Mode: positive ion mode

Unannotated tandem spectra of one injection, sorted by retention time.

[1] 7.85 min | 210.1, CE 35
[175.1,6%]
[192.9,100%]

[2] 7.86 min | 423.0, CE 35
[231.1,6%]
[317.0,8%]
[327.0,9%]
[361.1,8%]
[404.9,100%]

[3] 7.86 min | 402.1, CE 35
[116.1,7%]
[167.2,22%]
[189.0,11%]
[205.0,79%]
[233.5,33%]
[283.9,74%]
[286.2,100%]
[301.2,17%]
[304.4,16%]
[320.9,97%]
[321.7,41%]
[325.1,50%]
[327.1,55%]
[335.9,96%]
[343.1,12%]
[365.5,65%]
[383.4,76%]
[384.1,14%]
[387.0,13%]
[391.9,51%]
[393.5,57%]

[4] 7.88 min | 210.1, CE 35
[175.1,6%]
[192.9,100%]

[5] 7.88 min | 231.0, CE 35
[104.3,17%]
[106.5,7%]
[117.4,5%]
[121.2,14%]
[126.1,8%]
[147.4,7%]
[155.5,11%]
[173.9,19%]
[184.0,6%]
[186.4,9%]
[196.2,13%]
[199.3,7%]
[213.0,100%]
[214.3,21%]

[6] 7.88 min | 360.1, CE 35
[127.2,12%]
[162.9,6%]
[180.1,10%]
[198.3,5%]
[258.8,5%]
[272.1,4%]
[276.8,5%]
[288.8,17%]
[306.2,7%]
[306.9,16%]
[323.7,17%]
[324.7,100%]
[328.1,22%]
[331.1,23%]
[341.9,5%]
[342.7,81%]
[345.1,52%]
[346.1,81%]

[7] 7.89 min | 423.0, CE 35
[231.1,7%]
[317.0,6%]
[327.0,10%]
[361.0,7%]
[405.0,100%]

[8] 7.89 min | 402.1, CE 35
[138.9,19%]
[181.5,16%]
[205.1,21%]
[223.2,4%]
[228.2,18%]
[231.2,38%]
[255.0,41%]
[256.4,13%]
[266.4,41%]
[270.2,37%]
[283.5,80%]
[287.0,29%]
[303.0,100%]
[305.1,19%]
[312.3,12%]
[313.6,26%]
[343.3,5%]
[345.4,27%]
[359.0,42%]
[360.1,90%]
[373.9,14%]
[384.0,7%]
[386.2,19%]

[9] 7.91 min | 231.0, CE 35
[112.3,17%]
[126.5,46%]
[127.2,21%]
[166.0,21%]
[167.4,9%]
[185.2,19%]
[202.3,23%]
[213.1,100%]
[214.2,60%]

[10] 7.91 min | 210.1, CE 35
[175.1,6%]
[193.0,100%]

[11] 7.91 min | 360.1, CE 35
[127.3,6%]
[180.0,4%]
[198.3,6%]
[276.7,6%]
[288.6,10%]
[289.2,6%]
[306.3,4%]
[306.9,8%]
[323.9,25%]
[324.9,83%]
[328.2,32%]
[331.1,10%]
[342.6,83%]
[345.1,57%]
[346.2,100%]

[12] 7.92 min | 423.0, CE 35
[231.0,8%]
[317.0,10%]
[327.2,11%]
[361.1,8%]
[404.9,100%]

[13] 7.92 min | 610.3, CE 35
[195.1,17%]
[196.2,8%]
[236.2,9%]
[365.1,8%]
[366.2,17%]
[368.2,9%]
[369.2,10%]
[397.2,71%]
[398.2,100%]
[436.3,11%]
[437.1,11%]
[448.2,80%]
[449.2,98%]
[577.3,9%]
[578.3,40%]
[592.2,5%]

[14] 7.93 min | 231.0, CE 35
[109.3,8%]
[128.2,17%]
[131.0,46%]
[146.2,41%]
[159.4,13%]
[160.3,22%]
[171.1,37%]
[185.0,100%]
[188.1,29%]
[189.1,40%]
[200.3,8%]
[203.1,51%]
[213.1,64%]
[214.3,11%]
[217.1,12%]

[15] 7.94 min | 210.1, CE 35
[175.0,6%]
[192.9,100%]

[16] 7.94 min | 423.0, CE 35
[231.0,6%]
[316.9,7%]
[327.0,7%]
[343.1,4%]
[361.1,6%]
[404.9,100%]

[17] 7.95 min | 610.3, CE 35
[195.1,15%]
[236.1,9%]
[365.2,9%]
[366.3,12%]
[368.2,11%]
[369.3,8%]
[397.2,64%]
[398.2,100%]
[436.2,10%]
[437.1,12%]
[448.2,75%]
[449.2,95%]
[577.4,9%]
[578.2,38%]

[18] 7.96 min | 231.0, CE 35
[102.2,55%]
[145.3,11%]
[157.1,25%]
[159.0,70%]
[161.6,100%]
[185.3,67%]
[187.1,71%]
[189.5,49%]
[195.1,54%]
[212.4,11%]
[213.2,34%]
[214.0,11%]
[221.8,20%]

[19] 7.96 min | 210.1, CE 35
[175.1,6%]
[192.9,100%]

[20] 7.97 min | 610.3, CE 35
[195.2,17%]
[196.3,6%]
[236.2,7%]
[365.2,10%]
[366.1,11%]
[368.2,9%]
[369.2,8%]
[397.2,58%]
[398.2,92%]
[436.3,9%]
[437.2,12%]
[448.2,67%]
[449.2,100%]
[577.4,10%]
[578.3,32%]
[593.2,4%]

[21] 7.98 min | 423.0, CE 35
[231.1,8%]
[317.0,10%]
[327.0,12%]
[361.1,11%]
[405.0,100%]

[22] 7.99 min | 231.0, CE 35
[86.4,8%]
[97.3,17%]
[105.4,25%]
[130.0,5%]
[147.3,17%]
[158.3,10%]
[159.2,17%]
[165.1,8%]
[167.3,30%]
[170.6,5%]
[203.4,50%]
[212.2,9%]
[213.1,100%]
[214.3,27%]

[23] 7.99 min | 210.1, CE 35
[175.1,7%]
[192.9,100%]

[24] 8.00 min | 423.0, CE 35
[230.9,6%]
[316.9,7%]
[327.0,9%]
[361.0,7%]
[404.9,100%]

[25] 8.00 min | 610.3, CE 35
[195.1,17%]
[236.2,5%]
[365.3,12%]
[366.2,12%]
[368.2,7%]
[369.2,9%]
[397.2,62%]
[398.3,90%]
[436.3,9%]
[437.2,12%]
[448.2,72%]
[449.2,100%]
[577.4,7%]
[578.3,35%]

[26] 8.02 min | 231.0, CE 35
[99.3,7%]
[109.3,14%]
[126.7,13%]
[131.0,6%]
[144.4,40%]
[145.0,14%]
[166.7,33%]
[171.6,24%]
[184.2,30%]
[187.2,14%]
[188.4,31%]
[189.0,26%]
[195.3,15%]
[203.3,74%]
[207.9,55%]
[213.1,73%]
[214.2,55%]
[217.0,25%]
[222.3,100%]

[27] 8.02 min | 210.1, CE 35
[175.1,7%]
[192.9,100%]

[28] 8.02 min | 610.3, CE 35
[195.1,19%]
[196.2,6%]
[236.2,10%]
[365.2,11%]
[366.2,12%]
[368.2,10%]
[369.3,10%]
[397.2,82%]
[398.2,100%]
[436.1,16%]
[437.2,11%]
[448.2,90%]
[449.1,92%]
[577.2,11%]
[578.2,39%]
[592.2,5%]

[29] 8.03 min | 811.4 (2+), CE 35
[666.2,17%]
[666.9,6%]
[679.8,17%]
[680.4,59%]
[681.3,5%]
[722.5,7%]
[723.1,17%]
[728.3,4%]
[736.5,52%]
[737.2,100%]
[788.4,29%]
[793.2,7%]
[794.0,9%]
[994.5,5%]
[1065.4,6%]
[1066.5,9%]
[1164.6,14%]
[1165.5,24%]
[1166.5,6%]
[1221.6,4%]
[1222.6,9%]

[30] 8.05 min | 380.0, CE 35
[311.9,100%]

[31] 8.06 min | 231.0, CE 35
[101.2,16%]
[102.1,74%]
[110.2,12%]
[116.0,10%]
[125.1,27%]
[133.2,14%]
[149.2,14%]
[157.9,12%]
[160.2,20%]
[161.2,7%]
[183.2,34%]
[184.3,12%]
[185.1,61%]
[194.1,48%]
[199.0,56%]
[202.3,79%]
[212.2,100%]
[213.1,45%]
[218.0,38%]
[230.7,50%]

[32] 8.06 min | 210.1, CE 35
[175.1,7%]
[192.9,100%]

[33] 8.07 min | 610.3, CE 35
[174.2,4%]
[195.1,17%]
[196.2,4%]
[236.2,8%]
[365.2,8%]
[366.2,14%]
[368.2,7%]
[369.2,11%]
[397.2,70%]
[398.3,99%]
[436.2,11%]
[437.2,15%]
[448.2,74%]
[449.2,100%]
[577.3,9%]
[578.3,35%]
[592.3,5%]

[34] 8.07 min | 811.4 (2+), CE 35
[666.2,19%]
[667.0,5%]
[680.2,44%]
[680.8,16%]
[722.7,12%]
[723.5,6%]
[728.1,6%]
[736.8,100%]
[737.4,32%]
[788.5,26%]
[793.6,12%]
[995.4,4%]
[1066.4,9%]
[1164.5,10%]
[1165.5,21%]
[1166.5,8%]
[1222.5,7%]

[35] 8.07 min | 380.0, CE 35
[311.9,100%]

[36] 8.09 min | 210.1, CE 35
[175.1,7%]
[193.0,100%]

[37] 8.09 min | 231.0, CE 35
[114.3,37%]
[116.4,76%]
[121.0,28%]
[131.1,16%]
[147.1,90%]
[149.6,28%]
[150.4,63%]
[157.2,38%]
[168.1,18%]
[184.2,43%]
[185.3,22%]
[186.9,68%]
[188.4,20%]
[202.6,100%]
[203.3,23%]
[212.2,52%]
[213.3,9%]

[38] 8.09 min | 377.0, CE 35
[308.0,30%]
[309.1,100%]

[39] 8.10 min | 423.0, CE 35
[231.1,5%]
[317.0,7%]
[327.1,9%]
[343.0,4%]
[361.0,8%]
[387.0,5%]
[404.9,100%]

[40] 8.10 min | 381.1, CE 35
[201.1,6%]
[219.1,6%]
[312.1,47%]
[313.0,100%]
[363.0,15%]
